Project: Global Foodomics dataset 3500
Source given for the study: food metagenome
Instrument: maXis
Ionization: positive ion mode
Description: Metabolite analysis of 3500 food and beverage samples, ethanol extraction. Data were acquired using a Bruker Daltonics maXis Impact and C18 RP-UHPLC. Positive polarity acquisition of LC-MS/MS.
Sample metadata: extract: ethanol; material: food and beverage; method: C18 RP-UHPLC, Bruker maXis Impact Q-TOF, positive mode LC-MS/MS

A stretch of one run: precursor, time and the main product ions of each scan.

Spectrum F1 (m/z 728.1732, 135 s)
```text
377.084,10000
163.039,2042
378.086,1324
355.101,374
215.054,362
164.042,298
359.072,225
```

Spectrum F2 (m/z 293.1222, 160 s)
```text
239.058,10000
221.047,5767
147.079,2404
173.053,1438
165.090,1306
129.038,1268
271.050,1136
193.070,1079
263.103,1072
238.014,1035
```

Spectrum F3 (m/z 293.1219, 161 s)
```text
239.058,10000
221.048,6943
129.038,3167
165.089,2771
147.079,2363
184.064,2140
203.037,1825
271.047,1471
193.069,1465
264.115,1379
```

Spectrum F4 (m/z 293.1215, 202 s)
```text
239.058,10000
221.047,6484
129.038,2988
147.080,2457
278.128,2089
165.090,1942
184.064,1941
193.068,1691
263.106,1687
203.036,1196
```

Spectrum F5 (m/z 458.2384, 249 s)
```text
165.090,10000
276.143,8726
230.136,3884
147.080,3257
258.131,3091
267.055,2012
301.069,1598
277.149,1567
161.062,1415
249.040,1238
```

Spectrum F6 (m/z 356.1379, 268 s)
```text
147.079,10000
165.090,7788
281.069,6987
98.974,6099
116.985,5195
263.058,4922
134.995,3462
132.056,2563
91.053,2159
123.080,1780
```

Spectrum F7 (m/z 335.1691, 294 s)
```text
184.064,10000
193.069,9624
129.037,7349
239.058,6553
221.047,4243
173.054,2883
165.090,2788
147.079,1975
120.033,1168
164.048,1102
```

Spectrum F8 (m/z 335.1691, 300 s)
```text
184.064,10000
239.057,6172
193.069,6104
129.038,4241
173.054,3691
221.047,3245
147.079,2839
165.091,2627
164.049,1495
203.036,972
```

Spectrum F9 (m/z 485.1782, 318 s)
```text
157.009,10000
323.147,3135
321.094,2544
165.090,1428
187.072,1218
306.149,813
147.081,678
324.150,636
233.119,518
285.073,514
```

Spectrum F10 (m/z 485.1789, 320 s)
```text
157.009,10000
323.145,6411
165.090,2649
321.094,2000
324.149,1104
147.080,1005
306.152,852
322.097,781
137.058,748
187.073,732
```

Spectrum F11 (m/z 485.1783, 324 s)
```text
157.010,10000
165.090,5815
321.093,4553
187.073,3457
285.073,1857
147.078,1456
323.149,1061
207.100,1021
233.115,986
158.012,969
```

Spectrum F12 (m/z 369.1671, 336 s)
```text
369.167,10000
205.082,1942
239.058,505
221.048,339
147.080,267
165.090,211
206.087,175
123.078,162
222.052,136
240.061,134
```

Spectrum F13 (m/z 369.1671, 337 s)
```text
369.167,10000
205.082,1578
239.058,696
221.047,485
147.080,293
165.090,280
240.061,241
222.052,140
206.087,125
129.038,114
```

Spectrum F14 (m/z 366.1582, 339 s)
```text
165.090,10000
239.059,5762
147.079,5308
221.048,3350
205.082,2610
166.093,1229
184.065,1010
123.079,994
193.069,817
203.037,712
```

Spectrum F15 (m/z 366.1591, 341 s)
```text
165.091,10000
147.080,5913
205.084,2644
239.058,2556
221.049,1523
166.093,1396
123.080,1324
203.064,1251
148.080,798
132.055,698
```

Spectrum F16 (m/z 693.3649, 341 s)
```text
369.166,10000
165.089,8501
367.152,4534
255.138,3787
370.169,1885
293.152,1766
347.148,1418
147.080,1364
368.154,1344
349.197,1315
```

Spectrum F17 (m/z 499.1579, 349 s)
```text
261.073,10000
135.043,7544
217.046,6694
262.076,1393
136.047,817
218.050,710
259.166,466
165.090,439
175.037,364
263.079,272
```

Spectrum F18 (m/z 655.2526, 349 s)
```text
175.036,10000
187.072,7881
165.090,4363
339.120,2568
373.095,1868
193.046,1282
176.039,910
188.076,844
147.079,726
355.086,684
```

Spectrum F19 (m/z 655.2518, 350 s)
```text
175.036,10000
187.072,7285
165.090,5493
339.120,2354
373.095,1940
193.046,1389
176.039,945
147.079,909
188.075,847
166.093,650
```

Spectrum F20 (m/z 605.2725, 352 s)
```text
289.141,10000
165.090,9346
175.036,7915
187.072,7075
369.168,4634
339.121,3491
290.143,2260
373.095,1512
193.046,1285
166.093,1257
```

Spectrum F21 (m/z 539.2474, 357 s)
```text
239.059,10000
165.090,6250
221.048,4102
193.070,2920
147.079,2703
255.137,2698
184.064,2203
385.131,1337
163.076,1317
135.080,1056
```

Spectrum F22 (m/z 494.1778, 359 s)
```text
135.043,10000
245.033,6338
373.095,3594
227.021,2830
165.091,2491
147.079,2251
239.058,1691
209.011,1299
221.048,1031
355.084,1008
```

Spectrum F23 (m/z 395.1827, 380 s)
```text
395.183,10000
231.098,1175
135.080,548
165.090,538
147.080,413
123.081,399
121.065,350
135.043,350
163.074,313
```

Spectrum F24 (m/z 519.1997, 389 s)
```text
165.090,10000
191.029,3313
147.079,2939
184.072,2610
190.022,1871
166.095,1460
187.071,1167
353.229,780
198.971,634
192.037,616
```

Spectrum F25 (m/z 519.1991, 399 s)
```text
337.273,10000
338.277,1678
173.020,1423
350.268,1376
155.009,1102
263.234,722
88.039,694
98.983,692
109.101,429
165.090,366
```

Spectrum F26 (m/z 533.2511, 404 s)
```text
533.251,10000
369.167,2238
370.171,451
165.090,167
205.084,138
135.081,101
195.000,88
147.080,73
367.151,62
149.094,59
```

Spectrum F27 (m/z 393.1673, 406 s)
```text
393.167,10000
135.043,1346
149.094,600
135.075,382
163.079,373
165.088,364
```

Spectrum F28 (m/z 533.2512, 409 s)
```text
533.251,10000
369.167,3542
370.171,783
205.083,205
531.272,162
195.003,132
165.091,127
371.173,110
367.149,96
147.079,89
```

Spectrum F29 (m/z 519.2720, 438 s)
```text
184.072,10000
271.129,4929
104.106,1879
124.999,845
272.133,715
504.344,398
185.077,391
86.096,367
339.287,314
289.141,269
```

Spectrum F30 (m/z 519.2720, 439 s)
```text
184.072,10000
104.105,2747
124.999,787
271.132,576
339.286,502
165.088,490
504.342,437
185.075,432
135.044,406
86.097,328
```

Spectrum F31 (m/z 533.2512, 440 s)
```text
533.251,10000
369.167,3345
531.236,1775
370.170,705
367.153,692
195.003,447
135.043,290
205.082,268
201.052,266
339.288,243
```

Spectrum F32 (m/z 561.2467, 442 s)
```text
561.248,10000
255.137,9136
165.089,8433
147.077,2996
515.240,2783
351.156,2175
559.267,1915
256.138,1735
159.042,1639
166.095,1284
```

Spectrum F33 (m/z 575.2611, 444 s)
```text
255.137,10000
575.262,5522
515.239,4453
165.090,3542
159.040,3210
147.080,2100
256.141,1810
516.243,1127
369.166,933
351.153,842
```

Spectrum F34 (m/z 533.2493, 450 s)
```text
533.251,10000
369.167,2463
531.238,2437
367.150,906
165.092,605
370.168,521
368.158,303
531.343,272
338.117,254
135.079,219
```

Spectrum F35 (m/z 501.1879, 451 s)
```text
135.079,10000
501.187,7290
163.075,2886
135.043,1234
349.140,970
255.137,898
147.080,844
105.070,564
256.140,530
136.083,513
```

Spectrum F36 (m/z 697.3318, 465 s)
```text
697.336,10000
533.251,1477
534.254,1008
369.168,685
695.331,624
165.091,559
135.041,424
```

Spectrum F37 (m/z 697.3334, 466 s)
```text
697.334,10000
533.249,1818
369.166,899
534.252,682
165.090,431
695.316,404
135.044,282
535.256,232
531.241,195
205.080,169
```

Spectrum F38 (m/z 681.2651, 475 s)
```text
175.111,10000
176.114,2830
135.042,1006
517.186,787
679.319,618
190.024,575
147.078,457
327.155,427
175.035,423
```

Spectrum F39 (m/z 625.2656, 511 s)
```text
622.029,10000
623.032,2445
540.006,1199
477.988,467
558.015,422
393.970,327
475.993,292
455.988,239
```

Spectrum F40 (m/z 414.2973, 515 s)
```text
414.298,10000
```

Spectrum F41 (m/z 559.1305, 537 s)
```text
559.130,10000
357.065,1238
299.060,903
300.061,727
287.008,687
301.058,676
356.066,579
225.052,562
223.064,528
224.061,505
```

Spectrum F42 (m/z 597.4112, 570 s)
```text
597.411,10000
595.434,563
```

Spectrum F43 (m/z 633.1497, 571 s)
```text
633.152,10000
356.072,1232
355.069,1121
285.007,864
301.060,836
357.067,748
287.006,689
225.047,602
358.071,514
361.039,485
```

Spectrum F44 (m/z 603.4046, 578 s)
```text
603.405,10000
163.038,6143
287.236,1194
423.362,911
233.189,747
164.042,659
191.177,551
189.164,514
177.164,461
215.179,427
```

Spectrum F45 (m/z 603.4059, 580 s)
```text
603.404,10000
163.038,7627
287.234,1278
191.181,931
164.040,826
233.188,706
135.117,577
423.362,563
600.431,432
121.100,370
```

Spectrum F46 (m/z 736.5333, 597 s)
```text
736.534,10000
184.072,109
482.306,83
597.484,82
695.461,70
554.510,68
164.008,52
```

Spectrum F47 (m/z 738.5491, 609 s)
```text
738.550,10000
601.518,1707
597.483,1356
306.277,936
164.006,771
262.250,732
184.077,586
600.506,497
```

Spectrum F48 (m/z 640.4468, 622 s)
```text
640.445,10000
283.266,753
284.815,465
```

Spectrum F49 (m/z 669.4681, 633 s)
```text
669.468,10000
573.481,656
307.151,616
431.279,507
261.223,477
655.493,477
313.271,403
```

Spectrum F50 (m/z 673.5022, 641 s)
```text
585.411,10000
545.380,8340
433.293,6284
673.499,6138
544.410,3618
586.414,3594
655.489,2939
546.380,2527
533.383,2231
576.398,2185
```

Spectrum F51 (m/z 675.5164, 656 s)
```text
675.516,10000
545.382,8770
452.278,4229
433.296,3750
657.507,3521
420.284,3291
546.379,3230
211.056,2583
293.144,2291
533.380,2250
```

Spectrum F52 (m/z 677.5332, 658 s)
```text
677.533,10000
545.383,2727
675.517,1680
433.290,1076
546.389,761
657.507,399
211.056,292
658.509,271
420.282,269
533.379,254
```

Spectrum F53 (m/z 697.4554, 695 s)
```text
639.497,10000
640.497,4600
80.948,3020
641.512,1514
311.288,621
82.945,569
309.275,509
```

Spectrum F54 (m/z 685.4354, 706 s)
```text
685.436,10000
685.540,673
```

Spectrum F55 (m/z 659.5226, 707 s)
```text
659.523,10000
495.266,2174
551.327,1262
321.240,712
657.453,636
607.387,630
439.202,374
552.338,319
383.143,233
136.062,179
```

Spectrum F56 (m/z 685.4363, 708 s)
```text
685.436,10000
```

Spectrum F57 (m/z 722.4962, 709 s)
```text
685.436,10000
686.440,2488
551.327,1646
607.389,1375
495.265,1204
663.455,970
659.513,865
608.390,775
664.453,479
552.331,454
```

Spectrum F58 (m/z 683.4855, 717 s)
```text
615.496,10000
616.498,3928
617.506,778
666.602,346
90.976,260
```

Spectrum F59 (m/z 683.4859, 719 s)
```text
615.497,10000
616.504,4041
617.503,941
90.975,448
325.205,350
666.602,286
```

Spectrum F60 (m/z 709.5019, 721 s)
```text
641.512,10000
642.514,3669
643.519,1021
```
